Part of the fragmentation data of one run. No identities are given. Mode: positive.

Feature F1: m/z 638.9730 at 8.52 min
mz: 262.9547 277.9787 278.9826 319.9894 320.9930 321.9854
I: 9 38 5 100 14 13

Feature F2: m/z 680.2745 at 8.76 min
mz: 70.0647 229.1542 230.1579 277.0637 278.0670 305.0595 680.2767
I: 13 100 12 35 4 6 5

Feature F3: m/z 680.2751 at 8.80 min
mz: 70.0646 229.1539 230.1573 277.0636 278.0661 305.0591 680.2753
I: 13 100 13 39 5 7 6

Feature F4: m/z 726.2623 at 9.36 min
mz: 70.0647 229.1543 230.1575 323.0517 324.0551 351.0463 726.2623
I: 15 100 13 29 6 4 6

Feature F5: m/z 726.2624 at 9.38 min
mz: 70.0646 229.1539 230.1567 323.0513 324.0537 726.2614
I: 12 100 11 31 5 6

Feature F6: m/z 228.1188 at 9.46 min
mz: 140.0376 158.0486 176.0600 208.1074 217.1124 226.1177
I: 21 18 10 30 100 17

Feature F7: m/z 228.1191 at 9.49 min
mz: 158.0478 208.1088 217.1133 226.1181
I: 10 31 100 12

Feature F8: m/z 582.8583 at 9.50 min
mz: 376.2570 395.2323 395.7339 396.2346 404.2383 404.7387 405.2408 582.8583
I: 6 100 43 12 57 26 8 68

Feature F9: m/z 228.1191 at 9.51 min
mz: 140.0375 158.0493 183.0849 208.1092 209.1003 217.1133 226.1183
I: 19 9 11 33 10 100 10

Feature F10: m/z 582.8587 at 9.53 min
mz: 376.2598 395.2326 395.7347 396.2346 404.2386 404.7397 405.2416 582.8585
I: 4 100 54 16 61 28 6 68

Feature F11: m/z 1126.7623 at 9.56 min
mz: 376.2589 377.2622 751.5111 752.5142
I: 100 22 22 10

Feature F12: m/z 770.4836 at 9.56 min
mz: 376.2592 377.2626 393.2862 395.2329 395.7339 398.2411 399.2443 404.2386 582.8579 583.3601
I: 16 5 9 12 5 100 17 7 9 7

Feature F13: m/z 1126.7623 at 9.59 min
mz: 376.2589 377.2626 751.5112 752.5132
I: 100 22 29 12

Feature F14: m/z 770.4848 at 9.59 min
mz: 376.2592 377.2619 393.2852 395.2324 398.2407 399.2437
I: 17 4 9 5 100 16

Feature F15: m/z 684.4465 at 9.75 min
mz: 107.0846 119.0849 120.0882 129.0537 135.0798 224.2369 270.2420 281.1388 415.2112 416.2152
I: 4 100 9 4 29 26 18 8 45 10

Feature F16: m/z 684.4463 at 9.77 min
mz: 119.0847 120.0880 129.0531 135.0799 224.2364 225.2397 270.2419 281.1381 392.2398 415.2101 416.2128
I: 100 9 4 29 27 4 19 10 10 43 10

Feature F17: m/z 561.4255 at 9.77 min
mz: 95.0849 120.0800 166.0856 167.0895 224.2368 225.2400 270.2421 271.2454 292.1905 293.1935
I: 4 44 54 5 81 12 100 18 38 6

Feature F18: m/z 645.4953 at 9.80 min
mz: 376.2585 377.2614 394.2697 645.4945
I: 100 28 5 10

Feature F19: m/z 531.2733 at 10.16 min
mz: 119.0848 120.0883 133.0640 263.1268 531.2728
I: 100 10 10 7 7

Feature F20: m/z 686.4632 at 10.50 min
mz: 107.0849 119.0848 120.0884 135.0799 226.2528 272.2576 281.1386 415.2103 416.2152
I: 6 100 9 28 21 12 7 35 10

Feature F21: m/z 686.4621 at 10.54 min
mz: 119.0849 120.0888 135.0800 226.2520 227.2560 272.2584 281.1379 415.2109 416.2146
I: 100 9 28 25 4 14 8 40 11

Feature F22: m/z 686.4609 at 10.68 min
mz: 119.0848 120.0883 129.0549 135.0795 181.0965 226.2524 227.2560 272.2582 281.1362 289.9789 395.2279 415.2107 416.2144
I: 100 8 4 27 13 24 4 15 9 7 17 33 12

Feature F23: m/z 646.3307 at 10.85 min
mz: 104.0708 126.0511 152.0316 161.0313 173.0910 195.0735 196.0756 221.0528 370.2333 372.2482 398.2291 399.2351 416.2407 437.1918 442.2206 467.2503 542.3217 570.3154 646.3297
I: 3 2 7 4 2 51 4 8 6 6 11 3 3 2 5 4 4 7 100

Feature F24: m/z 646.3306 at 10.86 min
mz: 104.0703 152.0312 161.0308 173.0906 195.0730 196.0766 221.0521 370.2333 372.2517 398.2294 399.2314 416.2411 442.2199 467.2506 542.3197 570.3124 571.3160 646.3299
I: 2 6 3 2 49 5 8 6 6 13 2 3 3 5 6 8 4 100

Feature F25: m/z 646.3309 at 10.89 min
mz: 152.0302 161.0309 195.0729 221.0515 372.2482 398.2291 442.2201 570.3154 646.3306
I: 9 4 54 4 7 11 7 7 100

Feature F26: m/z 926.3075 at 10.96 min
mz: 227.1165 255.1116 256.1151 637.3331 926.3019
I: 6 100 15 9 26

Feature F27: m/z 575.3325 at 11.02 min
mz: 70.0279 121.0641 122.0671 138.0905 139.0937 207.1119 208.1160 263.2000 438.2484 439.2564 575.3315
I: 32 88 6 72 5 100 8 6 46 10 16

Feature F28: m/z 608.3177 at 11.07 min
mz: 70.0281 95.0843 112.0382 139.0491 140.0520 208.0715 226.0816 337.2393 380.2766 452.2636 453.2642
I: 40 4 4 100 8 12 6 7 5 20 7

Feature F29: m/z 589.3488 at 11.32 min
mz: 70.0282 84.0443 121.0641 122.0678 138.0910 139.0942 207.1126 208.1167 269.2082 452.2638 453.2674 589.3477
I: 34 4 88 10 72 7 100 10 13 66 18 26

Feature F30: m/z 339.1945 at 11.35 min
mz: 85.1008 95.0852 120.0813 155.1428 166.0855 228.1259 246.1367
I: 50 67 84 87 68 100 55

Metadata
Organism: Burkholderia
Mass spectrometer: impact
Medium: LB
Extract: ethyl acetate
Strain: Burkholderia cenocepacia J2315
Time: 48 h
Study: Burkholderia trimethoprim LB
Tags: Burkholderia, Trimethoprim
MassIVE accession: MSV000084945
